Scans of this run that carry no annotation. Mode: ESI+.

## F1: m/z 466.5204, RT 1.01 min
[
158.9638; 544
226.9522; 999
243.2984; 275
265.9631; 257
294.9480; 604
343.8759; 287
347.1090; 257
350.8044; 257
359.1963; 341
363.9380; 299
385.2795; 377
419.7540; 305
430.9123; 317
463.2973; 365
463.3756; 598
463.7768; 455
464.2745; 365
464.3115; 299
]

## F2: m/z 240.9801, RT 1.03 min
[
96.0874; 62
133.9273; 63
144.0810; 56
153.0210; 91
162.9737; 999
163.9753; 82
164.9684; 190
169.9836; 81
170.9684; 105
178.0561; 56
180.9829; 363
181.0080; 57
181.9974; 82
182.9799; 86
198.9979; 124
203.9994; 57
227.9801; 58
239.0914; 56
]

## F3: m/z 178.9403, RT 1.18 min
[
101.0032; 999
103.0003; 154
107.0003; 81
111.9971; 80
116.0044; 143
117.0035; 120
117.9981; 78
126.0119; 73
134.9578; 71
135.0859; 78
137.9998; 84
140.0059; 78
147.0047; 65
149.9906; 65
154.9794; 66
162.9704; 113
163.0065; 65
176.9738; 82
]

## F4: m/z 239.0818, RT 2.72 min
[
134.9610; 350
135.0188; 369
144.0642; 458
149.0594; 744
152.0400; 363
155.1058; 553
162.9772; 611
163.0741; 999
165.0569; 388
177.1277; 388
180.9833; 433
181.1900; 356
182.0000; 369
182.0564; 420
191.0707; 484
193.0834; 426
200.0644; 350
237.1105; 700
]

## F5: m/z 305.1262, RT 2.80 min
[
101.0244; 415
155.0884; 490
159.0793; 547
171.0463; 320
178.9973; 308
187.0336; 314
205.0865; 547
211.0923; 308
212.1026; 377
221.0794; 320
223.0576; 591
225.1088; 999
227.0853; 339
251.1625; 308
257.1048; 314
261.1464; 302
265.1057; 327
303.1567; 471
]

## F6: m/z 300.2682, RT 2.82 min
[
129.0664; 886
140.1418; 958
146.1499; 731
151.1189; 587
163.0736; 608
164.0628; 690
171.1273; 999
179.0651; 649
207.1050; 618
213.0750; 597
221.0776; 813
223.0986; 628
225.1090; 896
233.0501; 628
235.1684; 804
237.1146; 670
263.7301; 597
282.1468; 731
]

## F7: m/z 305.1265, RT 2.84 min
[
123.1023; 428
129.0674; 500
137.0965; 642
141.0741; 517
151.0759; 404
161.0938; 452
171.0783; 523
177.0575; 523
189.0449; 494
201.0601; 458
208.0866; 398
225.1101; 999
229.0931; 422
250.1134; 398
253.1346; 476
255.0793; 375
291.0888; 375
303.1234; 464
]

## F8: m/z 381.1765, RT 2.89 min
[
151.0736; 164
175.0773; 218
187.0771; 155
195.0994; 416
211.0717; 213
211.0952; 188
219.0658; 152
247.0992; 147
282.1133; 139
291.1149; 159
293.0955; 147
305.1360; 475
319.1935; 143
361.1607; 168
363.1763; 243
364.1791; 207
365.1944; 593
379.1714; 999
]

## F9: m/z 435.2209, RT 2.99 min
[
145.0595; 123
151.0430; 131
167.1077; 107
186.0848; 105
205.0836; 143
219.0998; 138
221.0911; 114
242.1020; 105
247.0960; 110
265.1021; 104
293.1112; 114
343.1202; 145
402.1611; 112
415.2144; 126
417.1862; 131
432.2104; 204
433.2199; 999
433.2808; 185
]

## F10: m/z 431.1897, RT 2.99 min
[
128.1500; 478
145.0867; 521
147.0414; 444
149.0999; 999
157.0854; 453
167.0676; 649
206.0966; 512
219.1100; 504
248.0778; 461
293.1474; 521
297.1091; 470
307.0535; 461
311.1613; 905
332.1897; 461
356.1819; 504
393.2336; 512
429.1534; 632
429.1882; 735
]

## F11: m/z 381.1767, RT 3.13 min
[
109.0643; 51
149.0606; 51
149.0970; 93
151.0766; 50
179.1053; 56
181.0874; 86
207.0999; 73
235.0951; 75
263.1224; 50
265.1020; 76
317.1350; 59
321.1355; 57
323.1412; 65
343.2247; 50
363.1765; 69
365.1955; 88
379.1722; 999
379.2409; 112
]

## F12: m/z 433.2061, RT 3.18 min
[
235.0938; 76
235.1325; 69
243.1061; 72
259.1249; 104
261.1095; 59
291.1220; 73
301.1514; 69
345.1652; 71
351.0879; 64
363.1803; 71
367.2106; 64
377.2376; 112
385.1638; 73
387.1751; 288
389.1842; 67
415.1997; 98
417.2289; 91
431.2027; 999
]

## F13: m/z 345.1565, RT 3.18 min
[
113.0631; 673
143.0899; 999
149.1337; 904
166.0954; 620
167.0751; 788
170.9992; 599
175.1543; 683
181.1254; 652
185.0967; 578
197.1243; 578
201.1279; 736
202.1271; 778
217.1286; 736
217.1550; 736
233.0558; 599
235.1026; 610
305.1672; 599
329.2108; 747
]

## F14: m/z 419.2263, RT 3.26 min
[
141.0937; 122
156.0988; 87
165.0533; 86
193.1208; 128
207.1007; 87
225.1064; 124
233.0440; 86
239.0830; 92
239.1214; 80
330.1544; 87
333.1315; 102
343.1867; 161
349.2043; 125
373.1553; 105
403.1776; 84
416.2136; 90
416.3934; 83
417.2242; 999
]

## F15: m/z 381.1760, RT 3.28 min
[
135.0812; 196
143.0704; 246
163.0754; 189
181.0812; 192
198.0845; 187
225.1181; 187
227.1151; 171
227.1781; 194
253.1045; 189
273.1519; 187
317.1700; 178
321.1301; 442
345.2419; 183
361.1646; 298
365.1906; 194
379.1712; 999
379.2044; 345
379.2466; 580
]

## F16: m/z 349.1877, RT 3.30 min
[
121.0658; 62
129.0691; 97
136.9798; 71
151.0746; 70
171.1095; 62
173.0970; 85
191.1042; 112
192.0832; 62
195.0848; 63
259.1700; 78
269.1836; 72
273.1400; 71
284.1222; 72
287.1636; 74
305.2146; 63
321.1754; 68
347.1419; 121
347.1819; 999
]

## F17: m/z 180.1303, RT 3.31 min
[
92.0493; 369
101.0057; 691
107.0823; 453
126.0721; 446
134.0722; 338
135.1166; 999
137.0730; 369
138.0019; 423
139.0560; 384
139.0795; 346
139.1124; 407
140.0034; 430
141.9592; 446
146.0799; 400
147.0726; 415
158.0466; 338
162.9746; 338
163.1194; 676
]

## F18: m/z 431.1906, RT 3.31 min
[
111.0449; 355
121.0646; 361
140.0811; 355
149.1021; 526
211.1411; 461
221.1148; 425
233.1126; 999
235.0990; 390
237.1201; 349
271.0881; 420
303.1528; 485
319.6649; 355
331.1491; 402
338.6554; 367
375.1814; 627
387.1709; 721
415.2079; 396
429.1879; 526
]

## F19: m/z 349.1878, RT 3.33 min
[
145.0378; 55
153.0920; 52
155.1179; 54
163.0807; 60
181.0831; 67
182.1527; 54
211.1200; 52
244.1373; 61
263.1613; 74
267.0856; 56
279.0968; 63
279.1623; 74
287.1637; 108
287.2504; 55
304.1584; 55
305.1733; 88
333.2067; 75
347.1813; 999
]

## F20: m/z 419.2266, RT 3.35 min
[
199.1075; 80
215.1074; 63
233.1188; 62
234.1299; 67
277.1049; 63
277.1380; 64
302.1457; 58
304.1485; 70
307.1173; 107
321.1696; 73
327.1626; 68
357.1705; 83
359.1960; 62
375.1770; 73
375.2071; 56
401.2285; 174
416.2113; 163
417.2254; 999
]

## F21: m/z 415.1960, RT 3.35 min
[
133.0649; 494
147.0796; 329
215.1481; 447
218.1625; 359
223.0990; 594
227.0793; 353
233.1136; 958
236.1333; 335
249.1458; 670
323.1294; 335
340.2068; 353
347.1801; 523
349.1960; 540
357.2081; 458
377.2323; 999
396.2545; 335
399.2188; 347
413.1888; 934
]

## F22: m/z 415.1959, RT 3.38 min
[
105.0699; 512
129.0715; 400
161.0635; 425
167.0666; 462
171.1140; 512
205.0808; 437
207.1351; 531
212.1026; 381
219.1025; 406
249.1072; 368
275.2132; 381
281.1849; 393
285.1837; 556
314.9857; 368
327.1166; 375
349.2027; 368
363.2480; 406
413.1946; 999
]

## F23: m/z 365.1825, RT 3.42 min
[
147.0793; 186
149.0965; 199
151.0753; 285
155.1054; 279
179.1078; 218
207.1391; 214
219.0982; 361
257.1910; 192
267.1204; 244
276.1299; 169
299.1991; 186
303.1579; 175
305.1344; 731
347.1827; 290
349.2007; 359
363.1757; 999
363.2112; 469
363.2526; 221
]

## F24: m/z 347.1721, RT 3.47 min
[
133.0647; 148
151.0732; 167
157.0972; 167
159.1159; 144
187.1441; 165
199.1127; 186
207.0996; 182
273.1472; 203
291.1957; 180
292.1907; 157
303.1538; 171
303.1917; 274
331.1891; 151
332.1929; 169
335.2174; 155
344.1522; 142
345.1660; 999
345.2417; 159
]

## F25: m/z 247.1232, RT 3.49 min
[
96.0579; 60
123.0807; 96
137.0609; 193
139.1100; 76
149.0924; 72
151.0748; 111
177.0893; 101
179.1061; 64
183.0806; 86
191.1043; 227
193.1225; 808
194.1263; 127
201.1229; 75
205.1261; 190
207.1386; 999
245.0782; 123
245.1023; 138
245.1552; 80
]

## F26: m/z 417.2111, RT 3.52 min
[
133.1060; 159
165.0531; 143
165.1298; 136
167.0714; 227
179.1434; 136
224.1076; 138
236.1468; 141
237.0682; 188
274.1869; 141
283.1300; 214
285.1461; 237
335.6916; 141
349.2012; 256
357.2113; 206
365.1844; 141
399.2307; 159
401.2242; 284
415.2095; 999
]

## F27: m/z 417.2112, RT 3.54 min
[
135.0880; 109
141.9577; 113
159.0841; 109
167.0843; 99
177.0983; 109
183.1075; 122
191.0832; 101
217.1111; 105
227.1060; 103
247.1295; 145
251.1212; 103
275.1566; 105
285.0891; 103
299.2028; 122
341.2129; 118
399.2181; 136
414.1921; 132
415.2054; 999
]

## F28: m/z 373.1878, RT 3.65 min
[
92.0609; 406
131.0848; 398
151.1139; 406
155.0884; 398
159.0793; 421
177.1250; 601
185.1006; 548
191.1000; 421
227.1842; 458
237.0961; 436
259.1331; 579
267.1348; 443
268.2614; 842
269.1455; 661
271.1769; 398
339.1891; 428
371.1863; 488
371.2170; 999
]

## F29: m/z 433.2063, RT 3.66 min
[
147.0776; 139
167.0681; 175
177.0852; 131
183.0673; 155
211.0922; 165
227.0882; 139
299.1278; 195
301.1466; 135
303.1600; 143
331.1505; 147
373.1961; 135
375.2163; 173
385.1598; 414
387.1791; 137
389.1893; 189
415.2270; 175
418.2261; 141
431.2018; 999
]

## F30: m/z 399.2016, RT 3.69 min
[
137.0618; 531
139.1124; 769
149.0609; 531
149.1362; 634
151.1117; 650
201.0873; 563
221.1197; 642
229.1953; 650
249.1116; 539
261.1508; 706
287.2001; 539
293.2486; 603
299.1966; 824
315.1956; 627
325.2113; 698
329.2434; 547
383.2182; 539
397.1956; 999
]

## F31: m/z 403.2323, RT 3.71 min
[
123.0822; 64
139.0574; 51
147.0768; 55
161.0708; 48
193.0852; 55
205.0891; 54
228.1269; 66
253.1215; 54
261.1121; 51
293.0985; 56
323.1222; 65
333.1786; 48
352.9176; 48
385.1845; 54
387.2562; 50
400.2176; 110
401.1913; 322
401.2288; 999
]

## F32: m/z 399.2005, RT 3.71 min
[
141.0935; 673
151.0818; 624
153.1315; 505
164.0447; 524
165.1293; 485
177.0930; 534
183.1100; 495
215.1502; 584
219.1344; 999
221.0833; 505
285.0892; 534
297.1918; 524
299.2017; 821
303.1563; 732
317.1790; 534
360.7484; 524
363.2484; 604
397.2015; 841
]

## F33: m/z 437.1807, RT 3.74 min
[
149.0607; 149
169.0994; 172
204.1381; 147
253.0770; 158
305.1403; 166
307.1180; 143
317.1256; 153
320.1595; 145
333.1680; 153
335.1523; 174
349.1587; 149
351.1698; 153
375.2140; 143
417.2299; 178
419.2369; 178
420.2455; 147
434.2200; 252
435.2315; 999
]

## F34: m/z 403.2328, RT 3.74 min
[
97.0611; 120
141.0556; 124
155.0881; 132
167.0894; 113
169.1046; 118
182.9863; 113
191.0746; 132
227.0998; 134
283.9375; 118
303.1630; 120
305.1414; 137
305.1727; 153
305.2457; 128
355.1754; 126
357.2037; 145
358.1673; 111
401.2285; 999
401.3048; 115
]

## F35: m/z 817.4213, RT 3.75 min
[
149.0923; 44
233.0770; 38
279.1356; 36
389.2222; 52
399.2132; 65
401.2285; 155
402.2325; 34
403.2440; 249
404.2474; 40
405.2618; 94
419.2462; 42
421.2542; 37
433.2144; 34
437.1923; 999
438.1942; 340
439.2000; 39
440.1936; 54
444.2269; 38
]

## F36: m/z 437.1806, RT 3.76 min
[
167.0676; 228
223.1358; 129
261.1081; 265
291.1195; 207
292.1173; 129
304.1330; 161
305.1347; 191
331.1821; 149
349.1660; 242
350.1635; 129
362.1594; 142
389.1830; 177
401.2301; 218
417.2166; 173
419.2362; 225
420.2476; 156
434.2210; 387
435.2329; 999
]

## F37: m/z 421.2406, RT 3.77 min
[
119.0942; 78
120.0889; 81
135.1180; 81
155.0881; 84
176.0799; 78
187.0658; 100
203.1100; 88
245.1146; 81
247.1672; 81
251.1318; 79
277.1229; 97
277.1871; 82
314.1519; 79
335.1446; 91
359.1773; 114
403.2486; 104
418.2310; 161
419.2393; 999
]

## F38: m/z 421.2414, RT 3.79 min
[
163.0749; 123
165.0940; 80
189.1705; 79
193.0829; 94
194.0797; 94
206.1535; 85
209.1360; 92
213.1353; 85
237.0866; 82
241.1458; 76
287.1088; 83
291.0950; 77
324.1711; 77
333.1614; 89
345.1762; 80
393.2307; 79
418.2284; 233
419.2364; 999
]

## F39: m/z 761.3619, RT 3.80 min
[
175.0637; 39
336.1668; 37
338.0110; 34
345.1636; 62
346.1716; 36
347.1795; 142
347.2522; 34
348.1877; 55
365.1874; 51
391.2009; 37
405.2575; 33
408.6561; 32
419.2424; 41
435.2338; 36
437.1930; 999
438.1972; 361
439.1953; 100
450.2104; 40
]

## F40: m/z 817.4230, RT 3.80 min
[
401.1912; 69
401.2277; 114
402.2347; 67
403.2059; 50
403.2444; 202
404.2066; 39
404.2443; 37
405.2634; 62
419.2377; 40
437.1918; 999
438.1971; 291
438.2562; 31
439.1952; 100
453.1649; 40
]

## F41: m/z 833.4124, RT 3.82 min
[
136.0845; 31
417.2236; 160
418.2277; 39
419.2414; 179
420.2446; 63
421.2492; 54
423.2704; 35
436.2349; 35
437.1931; 999
438.1960; 250
438.2597; 38
439.1943; 45
440.2158; 39
467.2100; 31
622.5962; 32
]

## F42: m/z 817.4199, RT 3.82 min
[
401.1935; 118
401.2287; 138
402.1981; 36
402.2310; 109
403.2446; 162
404.2497; 60
405.2313; 50
405.2564; 56
419.2415; 44
421.2581; 34
423.2394; 36
435.2292; 45
437.1922; 999
438.1976; 237
439.1980; 52
]

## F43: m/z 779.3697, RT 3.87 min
[
119.0857; 76
273.1183; 53
319.0783; 70
335.1873; 77
347.1776; 63
363.2115; 79
365.1908; 95
367.2147; 60
381.1852; 68
401.2293; 108
403.2419; 60
405.2577; 70
409.2240; 79
437.1926; 999
438.1944; 290
452.6987; 59
453.1629; 88
597.9661; 60
]

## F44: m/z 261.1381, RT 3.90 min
[
109.0263; 103
109.0658; 96
137.0405; 94
149.0255; 90
171.0463; 92
173.0597; 154
175.0749; 142
177.0667; 161
181.0853; 149
185.0604; 135
187.0771; 101
187.1115; 90
187.1442; 131
189.0930; 96
233.1499; 418
237.0993; 90
259.1293; 999
259.1622; 136
]

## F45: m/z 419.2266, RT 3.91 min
[
143.1054; 91
189.1105; 88
193.0804; 88
259.0742; 88
259.1223; 96
261.1527; 86
313.1833; 98
317.2573; 106
331.2003; 89
333.1676; 132
339.1958; 88
351.1443; 93
361.2063; 91
371.2141; 120
379.7142; 103
383.2164; 170
403.2386; 162
417.2238; 999
]

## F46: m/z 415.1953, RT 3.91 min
[
105.0749; 414
119.0834; 999
173.1009; 407
193.1219; 414
205.0950; 466
223.1387; 474
231.1058; 570
232.1049; 407
325.1829; 407
332.0701; 459
335.1806; 910
347.1850; 577
348.1869; 503
353.1386; 437
353.2171; 533
371.2219; 481
387.2045; 407
413.1965; 977
]

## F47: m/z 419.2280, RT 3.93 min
[
203.0993; 59
245.1185; 68
263.1232; 72
277.1518; 79
313.2117; 73
319.1494; 58
331.1534; 148
332.1865; 67
345.1623; 79
349.1884; 97
355.2256; 62
356.2289; 80
357.2130; 80
373.1906; 59
399.2135; 75
401.2286; 78
416.2106; 212
417.2249; 999
]

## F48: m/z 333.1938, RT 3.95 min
[
147.0786; 535
148.9883; 267
151.1117; 273
157.0952; 261
158.1121; 354
169.1025; 279
172.0553; 383
179.9600; 267
190.0974; 320
207.1411; 331
219.9950; 354
224.1113; 273
225.1642; 279
238.0259; 279
288.1255; 267
292.9596; 285
297.1885; 273
331.1882; 999
]

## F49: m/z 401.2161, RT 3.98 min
[
149.1339; 140
177.0588; 132
184.0867; 140
207.1379; 155
239.1877; 143
253.1408; 189
287.1227; 155
291.1158; 140
303.1428; 146
311.1684; 137
318.1974; 143
335.0069; 129
335.2182; 152
357.1664; 175
358.1693; 137
359.2190; 132
363.7147; 129
399.2148; 999
]

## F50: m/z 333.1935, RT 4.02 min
[
111.0890; 142
143.0863; 330
173.1008; 217
176.0643; 140
211.9894; 160
225.1727; 142
240.9760; 145
249.1320; 155
262.1391; 140
267.2126; 140
289.1787; 295
293.1395; 165
305.2773; 177
311.0594; 200
315.2033; 200
325.0606; 140
331.1409; 212
331.1859; 999
]

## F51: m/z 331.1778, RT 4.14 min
[
110.1053; 211
137.0241; 215
151.0771; 185
155.1090; 185
157.0998; 196
158.1092; 196
191.1374; 192
208.1759; 192
217.1493; 196
221.0811; 211
249.1320; 196
255.0472; 200
255.2029; 204
259.2118; 185
266.2310; 207
275.1303; 200
291.1597; 185
329.1721; 999
]

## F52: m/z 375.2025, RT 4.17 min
[
143.0685; 464
150.1024; 514
155.0794; 447
165.0887; 486
209.1157; 387
233.1130; 420
233.1515; 911
235.1658; 420
303.1975; 409
313.1753; 889
314.1878; 662
329.1681; 491
331.1924; 955
343.2264; 375
359.2216; 778
360.2267; 420
373.1995; 999
373.2313; 789
]

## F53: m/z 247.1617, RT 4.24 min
[
100.9764; 161
135.0790; 283
137.0607; 253
149.0570; 280
149.0938; 163
151.0753; 330
157.0302; 210
165.0888; 210
176.0845; 208
177.0919; 999
178.0965; 326
179.1073; 167
191.1061; 689
205.1202; 443
219.1372; 226
219.1766; 976
220.1785; 219
245.1527; 172
]

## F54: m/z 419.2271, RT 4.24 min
[
156.1486; 178
161.0559; 175
171.0776; 221
171.1193; 172
191.0698; 185
207.1037; 250
223.1168; 175
237.2620; 175
251.0585; 175
270.1219; 172
275.0746; 182
287.1619; 357
331.1473; 224
333.1687; 308
401.2369; 188
403.2410; 208
408.1863; 182
417.2221; 999
]

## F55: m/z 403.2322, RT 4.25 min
[
129.9883; 149
131.0865; 130
153.0923; 133
185.1170; 138
191.0698; 133
219.0335; 135
221.1051; 146
237.1667; 135
242.1579; 143
245.1183; 157
258.1686; 138
293.1910; 154
317.1405; 195
321.1156; 152
341.2319; 168
365.1091; 162
400.2170; 265
401.2310; 999
]

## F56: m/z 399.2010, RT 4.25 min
[
101.0264; 752
136.0871; 495
145.0620; 524
180.1120; 544
187.1071; 495
199.1192; 524
214.1131; 554
217.1730; 614
232.0927; 534
238.1792; 495
252.1128; 495
265.9684; 505
301.1536; 970
333.2100; 752
357.1443; 515
379.1868; 544
389.2006; 663
397.1973; 999
]

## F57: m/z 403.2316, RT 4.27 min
[
103.0386; 189
133.1038; 215
203.1102; 149
217.0730; 162
219.0803; 189
224.1078; 175
225.0860; 149
242.3062; 179
247.1350; 149
277.1377; 175
283.2607; 149
306.0532; 202
329.2036; 169
335.1523; 149
335.2325; 172
383.1537; 179
400.2128; 275
401.2291; 999
]

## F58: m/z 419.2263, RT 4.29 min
[
167.0330; 104
167.0690; 97
217.1152; 89
219.1013; 325
223.0855; 114
223.1317; 90
247.1382; 115
263.1217; 281
287.1577; 135
293.1602; 86
331.1552; 147
333.1646; 169
357.2396; 97
399.2108; 92
401.2257; 122
403.2490; 138
416.2091; 129
417.2236; 999
]

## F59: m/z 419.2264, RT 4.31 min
[
178.0972; 207
179.0949; 156
205.0808; 199
219.0997; 559
247.1333; 192
257.1559; 226
276.1467; 148
287.1660; 214
328.1361; 158
331.1498; 474
333.1698; 214
355.2292; 231
357.2431; 347
371.1894; 163
401.2273; 229
403.2450; 425
404.2459; 170
417.2234; 999
]

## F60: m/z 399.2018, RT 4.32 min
[
129.0777; 634
141.0535; 731
145.1004; 658
161.1469; 609
195.0378; 682
203.1020; 634
237.1269; 597
293.2421; 670
308.1776; 694
357.6710; 609
359.1593; 658
363.2531; 914
364.1096; 634
364.2577; 682
370.0656; 609
375.1442; 877
397.2148; 999
397.3545; 621
]

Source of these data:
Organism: Cyanobacteria
MS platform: maXis
Preparation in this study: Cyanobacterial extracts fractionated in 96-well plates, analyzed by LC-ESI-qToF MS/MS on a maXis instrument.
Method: LC-ESI-qToF MS/MS, maXis
Data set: Cyanobacteria
Repository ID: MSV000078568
